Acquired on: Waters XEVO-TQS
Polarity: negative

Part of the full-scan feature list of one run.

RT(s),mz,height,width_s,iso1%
813,336.915,9.4e5,21,-
813,121.244,2.9e5,24,-
815,197.170,1.1e6,11,-
815,208.821,4.2e5,32,-
815,254.657,3.8e5,21,-
818,136.737,1.0e6,16,-
818,221.049,1.0e6,29,-
818,200.947,6.0e5,45,-
818,165.033,4.8e5,13,-
818,155.943,3.8e5,29,-
821,175.148,9.9e5,32,-
821,119.131,9.5e5,45,-
821,196.914,7.9e5,24,-
821,221.177,6.3e5,32,-
821,172.331,4.6e5,29,-
823,172.907,3.2e6,11,-
823,117.275,2.3e6,13,-
823,117.211,2.3e6,13,-
823,94.931,1.9e6,42,-
823,116.506,7.6e5,26,-
823,96.788,5.5e5,16,-
823,99.221,5.1e5,24,-
826,116.955,1.9e6,18,-
826,166.634,1.3e6,34,-
826,119.195,1.2e6,13,-
826,216.439,9.9e5,37,-
826,336.403,5.8e5,47,-
826,209.205,5.8e5,13,-
828,216.823,2.2e6,18,-
828,196.658,9.8e5,18,-
828,194.802,9.3e5,16,-
828,209.141,9.2e5,13,-
828,185.135,7.8e5,21,-
828,208.693,5.0e5,24,-
828,65.673,4.6e5,24,-
828,164.777,4.5e5,26,-
831,117.019,2.7e6,26,-
831,165.097,1.8e6,18,-
831,165.161,1.5e6,18,-
831,97.172,4.8e5,26,-
834,117.147,2.6e6,18,-
834,166.954,2.0e6,26,-
834,172.459,1.7e6,18,-
834,199.219,8.4e5,24,-
834,164.713,7.1e5,32,-
834,201.011,7.1e5,24,-
834,179.117,6.3e5,16,-
834,174.700,5.8e5,42,-
834,234.748,4.8e5,26,-
836,116.634,1.7e6,24,-
836,197.042,1.7e6,11,-
836,217.079,1.4e6,18,-
836,166.506,1.0e6,26,-
836,336.467,5.4e5,21,-
836,166.442,4.9e5,24,-
839,217.208,1.6e6,16,-
839,141.346,9.1e5,21,-
839,119.067,7.7e5,24,-
839,256.641,7.4e5,32,-
839,256.833,6.7e5,18,-
839,233.020,6.5e5,24,-
839,179.181,5.7e5,32,-
839,164.649,3.0e5,24,-
842,216.759,1.1e6,63,-
842,66.250,9.1e5,13,-
842,156.903,8.8e5,66,-
842,96.980,7.8e5,21,-
844,173.036,2.5e6,34,-
844,117.275,2.2e6,18,-
844,173.228,1.8e6,13,-
844,304.908,9.2e5,16,-
844,66.058,7.1e5,29,-
844,196.978,6.9e5,32,-
844,208.949,6.3e5,40,-
844,97.108,6.2e5,26,-
844,255.297,6.1e5,16,-
844,304.972,5.8e5,58,-
844,254.913,4.1e5,18,-
847,216.951,2.5e6,13,-
847,209.013,1.4e6,13,-
847,134.112,7.5e5,24,-
850,217.336,1.5e6,18,-
850,140.898,1.4e6,42,-
850,117.339,1.1e6,37,-
850,197.106,1.0e6,42,-
850,119.003,1.0e6,37,-
850,195.058,6.7e5,45,-
850,266.820,3.0e5,26,-
852,154.598,1.1e6,26,-
852,167.722,1.0e6,24,-
852,58.439,9.1e5,18,-
852,336.339,9.0e5,21,-
852,174.572,8.1e5,37,-
852,298.827,7.8e5,50,-
852,165.225,5.8e5,29,-
855,94.739,2.2e6,18,-
855,116.891,2.1e6,13,-
855,94.483,1.8e6,24,-
855,116.699,1.7e6,13,-
855,132.896,8.1e5,18,-
855,165.033,6.8e5,21,-
857,216.887,2.2e6,34,-
857,232.635,1.3e6,8,-
857,195.186,7.7e5,37,-
857,220.984,5.3e5,21,-
860,232.571,1.4e6,18,-
860,337.043,8.6e5,18,-
860,233.148,6.0e5,18,-
860,156.583,5.8e5,11,-
860,220.920,5.1e5,55,-
863,216.759,2.7e6,11,-
863,141.090,1.7e6,34,-
863,67.978,6.6e5,18,-
863,202.932,6.3e5,26,-
863,200.755,3.9e5,18,-
865,293.130,7.9e5,24,-
865,196.658,7.4e5,34,-
865,118.811,3.2e5,18,-
868,217.079,1.8e6,34,-
868,155.046,1.2e6,21,-
868,116.506,9.9e5,8,-
871,232.828,2.0e6,18,-
871,154.918,1.6e6,13,-
871,173.292,1.6e6,53,-
871,173.356,1.2e6,26,-
871,174.956,1.2e6,16,-
871,175.212,4.8e5,24,-
871,116.442,4.1e5,21,-
873,216.567,1.3e6,21,-
873,232.956,9.7e5,29,-
873,162.985,8.1e5,29,-
876,232.699,1.6e6,66,-
876,140.642,1.3e6,71,-
876,118.747,1.2e6,13,-
876,164.969,8.6e5,13,-
876,164.905,7.7e5,55,-
876,73.164,7.5e5,24,-
876,286.600,6.7e5,24,-
876,276.934,6.2e5,24,-
876,174.508,6.0e5,32,-
878,141.154,1.1e6,18,-
878,140.578,6.2e5,45,-
878,194.674,6.0e5,11,-
878,200.947,5.1e5,16,-
881,172.971,2.7e6,45,-
881,166.890,2.0e6,42,-
881,174.764,1.1e6,16,-
881,174.636,7.3e5,21,-
884,216.631,1.9e6,18,-
884,172.395,1.4e6,34,-
884,195.122,1.2e6,29,-
884,232.443,1.1e6,13,-
884,232.763,9.1e5,82,-
886,172.459,2.2e6,50,-
886,232.507,9.3e5,16,-
886,173.548,6.0e5,26,-
889,264.643,3.4e6,18,-
889,173.100,2.9e6,42,-
889,173.164,2.0e6,45,-
889,179.053,1.8e6,24,-
889,217.015,1.7e6,47,-
889,141.090,1.3e6,32,-
889,297.035,1.0e6,16,-
889,208.821,4.9e5,21,-
892,325.329,4.4e6,13,-
892,397.150,4.3e6,16,-
892,293.002,4.3e6,16,-
892,255.361,3.8e6,8,-
892,255.105,3.7e6,21,-
892,353.366,3.5e6,11,-
892,353.430,3.3e6,11,-
892,292.938,3.3e6,11,-
892,292.810,3.1e6,16,-
892,353.046,3.0e6,13,-
892,294.090,2.8e6,21,-
892,254.913,2.7e6,18,-
892,309.069,2.4e6,16,-
892,178.669,2.1e6,8,-
892,353.494,2.1e6,11,-
892,311.630,1.9e6,13,-
892,397.534,1.5e6,11,-
892,167.018,1.5e6,63,-
892,352.662,1.3e6,18,-
892,140.962,1.2e6,37,-
892,241.086,1.1e6,29,-
892,179.181,9.2e5,13,-
892,158.887,6.0e5,21,-
894,338.835,4.5e6,8,-
894,339.091,4.2e6,13,-
894,339.027,3.7e6,8,-
894,338.643,3.6e6,26,-
894,233.084,2.0e6,16,-
894,336.915,1.8e6,13,-
894,338.515,1.3e6,13,-
894,154.470,1.1e6,47,-
894,292.490,8.0e5,18,-
894,179.309,7.1e5,18,-
897,172.651,2.5e6,47,-
897,166.762,2.0e6,16,-
897,166.826,1.9e6,16,-
897,154.662,1.9e6,24,-
897,167.210,1.7e6,18,-
897,155.174,1.7e6,26,-
897,167.146,1.7e6,21,-
897,154.854,1.5e6,66,-
897,141.026,1.3e6,76,-
897,166.634,1.2e6,40,-
900,172.587,2.8e6,45,-
900,195.058,2.0e6,24,-
900,196.594,1.7e6,13,-
900,166.570,1.4e6,26,-
900,141.218,1.1e6,29,-
902,172.715,3.6e6,32,-
902,197.170,2.1e6,34,-
902,197.298,1.3e6,24,-
902,232.892,1.2e6,55,-
902,166.506,8.7e5,29,-
902,174.508,8.4e5,18,-
905,172.843,4.4e6,32,-
905,173.036,3.4e6,18,-
905,173.228,2.1e6,18,-
905,172.523,1.9e6,42,-
905,194.866,1.4e6,32,-
905,194.930,1.2e6,21,-
905,195.122,9.2e5,34,-
907,172.907,4.5e6,24,-
907,119.003,2.1e6,37,-
907,167.082,1.8e6,26,-
907,118.747,1.6e6,32,-
907,155.110,1.4e6,50,-
907,233.212,1.1e6,26,-
907,167.274,1.0e6,37,-
907,173.356,1.0e6,26,-
907,197.874,7.8e5,37,-
910,172.779,2.7e6,53,-
910,194.674,1.9e6,21,-
910,422.114,1.5e6,11,-
910,450.598,1.5e6,26,-
910,196.530,1.3e6,32,-
910,119.259,1.1e6,53,-
910,173.868,8.5e5,18,-
910,178.925,8.3e5,29,-
910,166.442,7.8e5,24,-
910,118.555,6.4e5,37,-
913,94.547,2.5e6,11,-
913,196.850,1.9e6,21,-
913,197.042,1.7e6,42,-
913,449.958,1.4e6,32,-
913,450.086,1.2e6,11,-
913,194.802,1.2e6,18,-
913,449.702,1.0e6,16,-
913,154.534,9.8e5,53,-
913,197.362,8.7e5,29,-
913,451.239,4.9e5,13,-
913,59.399,4.4e5,26,-
915,196.722,1.8e6,32,-
915,450.150,1.7e6,13,-
915,421.986,1.5e6,13,-
915,178.861,9.8e5,58,-
915,255.489,7.3e5,26,-
918,196.978,2.1e6,37,-
918,155.046,1.9e6,34,-
918,154.726,1.6e6,61,-
918,197.234,1.6e6,53,-
918,293.066,8.0e5,24,-
918,324.944,8.0e5,26,-
921,141.282,9.0e5,40,-
921,194.738,8.3e5,69,-
923,205.877,1.4e6,26,-
926,61.704,2.7e6,11,-
926,115.290,1.8e6,53,-
926,450.983,9.2e5,21,-
926,422.050,8.6e5,21,-
926,266.756,7.9e5,18,-
929,94.483,1.8e6,61,-
929,154.982,1.7e6,87,-
929,158.759,1.1e6,32,-
929,124.125,6.1e5,29,-
929,248.959,4.8e5,29,-
929,266.628,4.6e5,21,-
931,123.997,9.8e5,16,-
931,248.639,8.7e5,34,-
934,178.605,1.6e6,21,-
934,179.181,6.6e5,16,-
936,249.024,1.3e6,24,-
936,94.419,9.3e5,32,-
936,76.685,9.1e5,40,-
936,179.245,6.4e5,11,-
939,119.323,2.1e6,13,-
939,123.933,8.9e5,18,-
939,157.095,8.8e5,32,-
939,338.707,8.2e5,32,-
942,171.115,1.6e6,18,-
942,198.899,1.3e6,21,-
942,125.725,1.3e6,29,-
942,204.084,6.5e5,34,-
944,284.104,1.2e6,29,-
944,60.168,1.0e6,18,-
944,203.892,7.9e5,26,-
944,123.741,7.3e5,29,-
950,205.620,9.5e5,21,-
950,254.593,9.2e5,16,-
952,60.103,1.3e6,13,-
952,241.278,1.3e6,21,-
952,205.364,6.0e5,18,-
955,226.810,1.2e6,26,-
955,292.682,8.2e5,29,-
955,240.829,6.0e5,18,-
958,203.956,9.6e5,34,-
958,59.975,8.5e5,21,-
958,125.597,7.9e5,21,-
958,206.005,6.6e5,24,-
960,199.219,1.3e6,18,-
960,123.677,1.2e6,26,-
960,256.001,1.1e6,13,-
960,208.117,8.1e5,24,-
963,123.613,1.4e6,24,-
963,168.874,1.2e6,34,-
963,161.064,1.1e6,29,-
963,248.767,9.6e5,40,-
965,58.439,2.8e6,13,-
965,396.830,2.0e6,21,-
965,203.828,7.1e5,21,-
968,59.847,1.6e6,16,-
968,266.628,1.3e6,16,-
968,160.744,1.1e6,37,-
971,169.002,3.0e6,26,-
971,168.810,2.1e6,42,-
971,248.575,1.3e6,11,-
971,117.275,9.6e5,11,-
971,123.997,8.5e5,16,-
973,114.458,3.1e6,32,-
976,168.618,2.5e6,8,-
979,248.639,2.0e6,26,-
984,284.296,4.4e6,29,-
984,296.778,3.6e6,26,-
984,175.020,3.1e6,21,-
984,275.142,2.5e6,16,-
987,77.261,4.1e6,26,-
987,352.854,3.7e6,45,-
987,76.429,3.5e6,11,-
989,118.555,4.3e6,47,-
989,339.603,3.8e6,29,-
989,233.852,3.8e6,29,-
989,353.046,3.7e6,29,-
989,119.323,3.3e6,32,-
989,114.522,3.3e6,29,-
989,221.049,3.3e6,24,-
989,259.074,3.1e6,29,-
989,220.728,3.0e6,16,-
989,256.065,3.0e6,13,-
989,150.885,2.8e6,21,-
989,274.694,2.8e6,18,-
989,256.257,2.8e6,26,-
989,274.566,2.7e6,26,-
989,174.892,2.5e6,18,-
992,254.465,4.1e6,21,-
992,325.905,4.1e6,32,-
992,118.619,4.0e6,58,-
992,221.305,3.8e6,34,-
992,337.043,3.5e6,18,-
992,138.017,3.0e6,18,-
992,269.380,2.9e6,24,-
992,142.883,2.8e6,21,-
992,267.396,2.8e6,21,-
992,174.700,2.6e6,32,-
992,311.950,2.5e6,26,-
992,137.633,2.5e6,16,-
994,269.060,4.5e6,16,-
994,315.150,4.5e6,53,-
994,232.315,4.4e6,58,-
994,254.529,3.6e6,37,-
994,269.252,3.5e6,29,-
994,275.206,3.2e6,32,-
994,268.996,3.1e6,18,-
994,255.809,2.7e6,16,-
994,138.145,2.5e6,16,-
997,336.787,4.1e6,29,-
997,325.969,4.0e6,26,-
997,233.980,3.9e6,24,-
997,338.515,3.9e6,29,-
997,255.745,3.7e6,37,-
997,276.806,3.7e6,32,-
997,257.730,3.6e6,16,-
997,198.643,3.2e6,24,-
997,150.949,3.2e6,21,-
997,292.362,3.1e6,37,-
997,295.050,3.0e6,18,-
997,258.562,2.7e6,21,-
1000,294.986,4.5e6,100,-
1000,336.979,4.1e6,129,-
1000,233.340,4.1e6,55,-
1000,397.086,4.0e6,37,-
1000,257.794,3.9e6,16,-
1000,326.033,3.6e6,16,-
1000,169.066,3.6e6,13,-
1000,278.983,3.5e6,26,-
1000,184.815,3.4e6,24,-
1000,268.740,2.8e6,26,-
1000,234.172,2.6e6,21,-
